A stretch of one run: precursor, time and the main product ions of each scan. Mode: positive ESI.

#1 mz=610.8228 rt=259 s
{"peaks": [[145.0458, 9999], [133.0818, 7663], [177.1082, 5603], [610.8174, 4516], [337.1007, 3222], [89.0560, 2689], [189.0715, 1998], [283.1722, 1901], [365.1310, 1814], [233.0991, 1652], [260.1230, 1326], [146.0493, 1239], [199.1225, 1164], [234.1048, 1159], [127.0362, 1151], [144.0739, 1088], [239.1428, 1088], [221.1341, 1009], [265.1685, 942], [466.2301, 834], [297.1640, 830], [295.1584, 755]]}

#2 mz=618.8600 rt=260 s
{"peaks": [[145.0472, 9999], [133.0822, 4917], [177.1093, 2888], [233.0965, 1974], [337.1002, 1935], [283.1758, 1472], [89.0546, 1308], [277.1224, 1224], [397.2427, 1163], [189.0743, 1091], [239.1472, 908], [99.0384, 905], [365.1331, 879], [221.1332, 739], [327.1990, 739], [87.0396, 732], [321.1538, 726], [157.0818, 716], [178.1162, 703], [265.1595, 658], [146.0942, 648], [146.0491, 638]]}

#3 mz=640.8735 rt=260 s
{"peaks": [[145.0457, 9999], [133.0810, 7963], [221.1362, 3225], [177.1081, 2268], [277.1236, 1714], [89.0554, 1521], [233.0974, 1462], [189.0699, 1378], [337.1049, 1262], [146.0883, 1233], [178.1106, 1218], [117.0873, 1105], [199.1223, 1061], [146.0466, 1039], [327.2006, 1021], [283.1740, 977], [309.1891, 893], [219.1218, 868], [321.1514, 770], [144.0733, 762], [222.1404, 704], [590.8617, 678]]}

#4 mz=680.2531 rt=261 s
{"peaks": [[365.1338, 9999], [337.1019, 4958], [366.1357, 2160], [338.1042, 1059], [676.8526, 331]]}

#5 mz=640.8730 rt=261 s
{"peaks": [[133.0818, 9999], [145.0459, 7123], [177.1102, 5278], [337.1017, 3435], [221.1357, 2585], [89.0543, 2536], [277.1252, 2309], [175.0940, 2284], [283.1699, 1828], [233.0982, 1822], [321.1503, 1638], [120.0749, 1533], [327.1915, 1349], [117.0864, 1238], [189.0713, 1041], [127.0413, 997], [591.3597, 997], [371.2271, 942], [238.1067, 929], [86.0324, 923], [556.7509, 893], [442.0932, 856]]}

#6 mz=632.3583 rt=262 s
{"peaks": [[145.0464, 9999], [177.1100, 5400], [133.0837, 4741], [365.1297, 3100], [630.3470, 2541], [337.0988, 2517], [289.1046, 2406], [509.2156, 2223], [131.0663, 2064], [189.0740, 1832], [144.0723, 1825], [155.0976, 1784], [89.0556, 1769], [124.0793, 1593], [319.1776, 1545], [172.0770, 1474], [321.1244, 1442], [508.2153, 1418], [319.1110, 1355], [233.0920, 1235], [221.1368, 1219], [335.1031, 1203]]}

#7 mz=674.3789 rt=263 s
{"peaks": [[145.0454, 9999], [133.0817, 6923], [177.1094, 6396], [365.1339, 2512], [221.1349, 2405], [163.0712, 2059], [277.1245, 1747], [89.0547, 1699], [166.0870, 1665], [283.1717, 1588], [233.1003, 1507], [337.1027, 1476], [671.3995, 1398], [674.3808, 1289], [188.1004, 1022], [199.1217, 949], [239.1431, 926], [309.1938, 919], [335.1790, 871], [175.0919, 819], [210.1119, 807], [149.0571, 805]]}

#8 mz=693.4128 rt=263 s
{"peaks": [[133.0831, 9999], [145.0459, 9677], [177.1092, 9203], [693.4150, 4045], [221.1329, 3488], [233.0956, 2934], [155.0968, 2472], [277.1272, 2378], [199.1222, 2203], [189.0744, 2190], [260.1269, 2116], [188.1022, 2069], [365.1316, 1949], [635.3936, 1481], [321.1569, 1440], [175.0922, 1406], [675.8854, 1360], [210.1106, 1319], [381.1068, 1246], [131.0673, 1239], [254.1491, 1172], [371.2195, 1146]]}

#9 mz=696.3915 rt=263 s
{"peaks": [[133.0826, 9999], [145.0450, 8915], [177.1098, 5585], [221.1356, 5366], [696.3911, 3755], [693.4047, 3427], [233.0998, 3213], [188.1009, 2641], [166.0862, 2336], [277.1262, 2138], [693.9141, 1971], [210.1124, 1647], [232.1294, 1545], [243.1451, 1520], [189.0746, 1460], [254.1386, 1429], [89.0579, 1377], [276.1478, 1273], [146.0483, 1221], [265.1572, 1205], [397.2448, 1187], [337.1013, 1153]]}

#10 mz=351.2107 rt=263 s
{"peaks": [[351.2139, 9999], [257.1355, 1554], [229.1301, 1488], [178.9995, 1423], [114.0303, 1246], [231.1470, 1060], [164.0668, 1051], [349.1890, 1023], [181.0789, 939], [192.0444, 939], [258.1342, 912], [142.0302, 893], [105.0568, 884], [210.0551, 884], [198.0898, 865], [265.0942, 856], [105.0305, 837], [229.0774, 800], [174.0841, 790], [264.1853, 781], [112.1066, 735], [333.2056, 698]]}

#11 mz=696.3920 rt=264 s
{"peaks": [[145.0455, 9999], [177.1093, 4975], [133.0819, 4502], [696.3885, 2632], [89.0562, 2397], [321.1511, 1882], [277.1273, 1858], [693.4119, 1800], [144.0743, 1721], [221.1371, 1710], [188.0998, 1564], [283.1692, 1482], [146.0497, 1413], [166.0871, 1321], [233.1035, 1221], [210.1154, 1081], [337.1007, 998], [397.2408, 966], [189.0774, 962], [254.1439, 948], [232.1287, 931], [87.0401, 881]]}

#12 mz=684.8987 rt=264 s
{"peaks": [[177.1078, 9999], [145.0458, 8315], [133.0827, 5673], [367.1472, 3850], [199.1209, 3620], [277.1270, 3154], [365.1373, 2142], [189.0703, 2134], [243.1497, 2095], [366.1380, 2024], [367.2108, 1842], [233.1053, 1621], [339.1036, 1471], [369.2278, 1439], [175.0991, 1415], [89.0552, 1383], [204.0808, 1273], [218.1187, 1265], [382.6530, 1194], [594.7241, 1091], [401.7116, 996], [350.0351, 964]]}

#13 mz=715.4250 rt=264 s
{"peaks": [[145.0457, 9999], [177.1084, 7729], [133.0812, 6537], [89.0537, 3132], [283.1736, 2326], [277.1256, 2092], [715.4282, 1787], [221.1357, 1737], [210.1128, 1647], [233.0995, 1625], [117.0849, 1534], [189.0736, 1427], [219.1205, 1233], [178.1122, 1161], [146.0481, 1044], [194.0794, 1031], [188.1023, 927], [166.0857, 923], [321.1437, 787], [265.1599, 774], [282.1441, 774], [134.0870, 747]]}

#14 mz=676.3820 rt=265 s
{"peaks": [[365.1336, 9999], [337.1021, 4851], [366.1379, 1037], [163.0712, 553], [338.1047, 504], [133.0814, 464], [149.0565, 306]]}

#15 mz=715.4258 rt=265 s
{"peaks": [[145.0445, 9999], [133.0841, 8100], [188.0996, 3798], [277.1259, 3762], [177.1074, 3715], [715.4214, 2739], [283.1743, 2278], [321.1514, 2236], [146.0491, 2178], [233.0996, 2030], [144.0760, 1698], [175.0910, 1675], [327.2005, 1639], [697.9025, 1521], [166.0851, 1390], [89.0539, 1266], [265.1627, 1243], [113.0548, 1230], [221.1351, 1225], [179.0993, 1142], [233.0787, 1136], [309.1964, 1100]]}

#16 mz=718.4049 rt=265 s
{"peaks": [[133.0822, 9999], [177.1087, 8544], [145.0444, 7626], [718.4061, 3911], [233.0991, 3308], [221.1358, 3259], [232.1294, 2546], [166.0906, 2490], [99.0406, 2231], [283.1757, 2199], [309.1836, 1822], [134.0858, 1634], [265.1640, 1634], [310.1893, 1603], [189.0761, 1578], [210.1143, 1523], [659.8813, 1523], [335.1808, 1484], [254.1334, 1477], [188.0998, 1468], [117.0835, 1429], [716.4540, 1406]]}

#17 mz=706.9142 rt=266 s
{"peaks": [[365.1332, 9999], [366.1400, 1500], [177.1086, 1128], [145.0459, 1027], [367.1422, 519], [133.0854, 387], [87.0396, 354], [89.0552, 335], [221.1374, 324], [321.1527, 292], [193.1094, 259], [283.1707, 249], [122.0582, 247], [326.2290, 247], [406.2330, 238], [233.0988, 233], [234.0880, 225], [149.0629, 221], [274.1815, 220], [146.0459, 218], [611.2440, 218], [453.0960, 216]]}

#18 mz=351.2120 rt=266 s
{"peaks": [[351.2095, 9999], [243.1094, 2147], [214.0713, 1809], [285.1104, 1564], [107.0439, 1462], [214.1231, 1285], [349.1904, 1082], [218.0916, 1065], [238.8764, 879], [160.0397, 871], [197.0112, 862], [163.0283, 854], [81.0697, 837], [176.8977, 837], [227.0279, 837], [83.0704, 820], [115.0058, 820], [260.0260, 820], [121.0615, 795], [177.1275, 795], [250.1441, 795], [242.1110, 786]]}

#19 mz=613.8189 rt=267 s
{"peaks": [[145.0454, 9999], [133.0824, 7426], [177.1080, 4458], [283.1810, 3305], [365.1378, 3274], [612.2837, 3105], [277.1248, 2881], [611.2817, 2727], [490.2278, 2646], [221.1351, 2517], [337.1051, 2422], [366.1487, 2019], [89.0546, 1705], [284.1742, 1568], [124.0757, 1561], [233.0976, 1528], [189.0731, 1463], [254.1383, 1416], [317.1579, 1351], [239.1460, 1344], [249.1271, 1214], [387.1568, 1207]]}

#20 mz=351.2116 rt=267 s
{"peaks": [[351.2129, 9999], [285.1226, 1888], [243.1159, 1676], [216.0877, 1570], [349.1673, 1387], [136.0980, 1291], [215.0223, 1098], [173.0769, 1069], [122.0821, 1041], [334.2128, 1011], [173.1186, 1002], [235.9375, 983], [182.1037, 963], [199.0138, 944], [287.1321, 944], [303.0899, 944], [261.0342, 934], [143.8602, 915], [114.0330, 896], [122.0999, 876], [213.0564, 876], [227.0877, 876]]}

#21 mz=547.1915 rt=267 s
{"peaks": [[337.1021, 9999], [338.1054, 1996], [233.0756, 1490], [339.1158, 294]]}

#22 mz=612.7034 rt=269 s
{"peaks": [[365.1404, 9999], [89.0540, 5872], [133.0822, 5360], [177.1082, 4377], [145.0487, 3428], [297.1819, 3411], [366.1489, 2866], [488.2110, 2758], [424.6566, 2398], [166.0902, 2182], [299.1095, 2150], [487.2151, 2056], [337.0967, 1979], [483.0933, 1885], [210.1143, 1791], [102.0646, 1776], [121.0658, 1760], [201.1062, 1760], [269.1314, 1730], [265.1775, 1667], [249.0716, 1651], [321.1526, 1621]]}

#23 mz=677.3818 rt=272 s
{"peaks": [[365.1342, 9999], [337.1015, 5541], [366.1358, 1626], [338.1061, 701], [163.0708, 600], [133.0802, 261], [145.0463, 255], [181.0493, 210]]}

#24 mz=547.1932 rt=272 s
{"peaks": [[337.1028, 9999], [338.1039, 2527], [233.0758, 1262], [156.0739, 495]]}

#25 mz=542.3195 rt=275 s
{"peaks": [[539.3997, 9999], [177.1093, 9140], [133.0837, 8075], [510.3201, 7782], [528.3409, 6479], [337.1074, 6362], [219.1200, 5829], [89.0554, 5678], [331.1658, 5058], [492.3215, 4318], [210.1071, 4082], [268.1018, 4052], [315.1515, 4023], [507.2870, 4023], [327.2061, 3964], [333.1365, 3935], [185.0612, 3669], [175.0915, 3640], [221.1479, 3608], [349.1892, 3608], [353.0991, 3579], [310.9622, 3491]]}

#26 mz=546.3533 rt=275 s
{"peaks": [[337.1019, 9999], [546.3526, 1695], [338.1070, 1240], [510.3302, 1148], [156.0724, 1089], [233.0760, 1030], [528.3420, 821], [492.3172, 584], [511.3322, 340], [110.0667, 285], [529.3401, 267], [339.1045, 252], [493.3196, 206], [239.1440, 205]]}

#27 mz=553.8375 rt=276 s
{"peaks": [[337.1023, 9999], [177.1094, 1573], [133.0824, 1478], [338.1077, 1265], [251.1595, 998], [365.1313, 680], [221.1364, 593], [131.0691, 576], [335.1806, 492], [89.0576, 471], [489.2072, 440], [339.1087, 425], [381.1556, 362], [255.1403, 356], [314.8290, 350], [328.0720, 344], [239.1023, 341], [193.1015, 336], [491.7910, 333], [496.1862, 330], [551.3115, 321], [459.2124, 318]]}

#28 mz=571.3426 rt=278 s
{"peaks": [[365.1336, 9999], [337.1060, 5590], [166.0849, 2438], [261.1054, 1915], [251.1575, 1891], [133.0779, 1432], [351.1489, 1070], [167.0869, 1046], [413.7579, 1030], [89.0558, 1006], [363.1970, 989], [283.1786, 965], [225.1774, 941], [327.1977, 917], [413.0661, 901], [418.0778, 901], [529.1783, 893], [177.1123, 885], [363.6595, 877], [520.2676, 877], [557.7497, 869], [324.0522, 837]]}

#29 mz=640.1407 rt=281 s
{"peaks": [[133.0811, 9999], [177.1091, 7714], [89.0567, 4062], [265.1634, 2641], [221.1372, 2605], [325.1966, 2241], [164.1025, 1858], [417.0952, 1830], [337.1018, 1765], [146.0918, 1755], [166.0867, 1727], [365.1357, 1671], [239.1524, 1540], [117.0865, 1326], [243.8838, 1279], [595.3267, 1242], [155.0987, 1232], [270.8361, 1214], [188.1006, 1195], [345.2331, 1158], [87.0404, 1130], [235.7893, 1130]]}

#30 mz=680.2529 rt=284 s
{"peaks": [[365.1327, 9999], [337.1035, 4677], [366.1382, 2524], [338.1049, 864], [367.1385, 433]]}

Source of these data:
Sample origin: Homo sapiens
Acquired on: maXis
Study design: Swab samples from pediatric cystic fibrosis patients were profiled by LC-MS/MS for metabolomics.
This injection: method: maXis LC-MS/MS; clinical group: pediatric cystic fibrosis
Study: Pediatric CF samples
Keywords: Cystic fibrosis, pediatric
MassIVE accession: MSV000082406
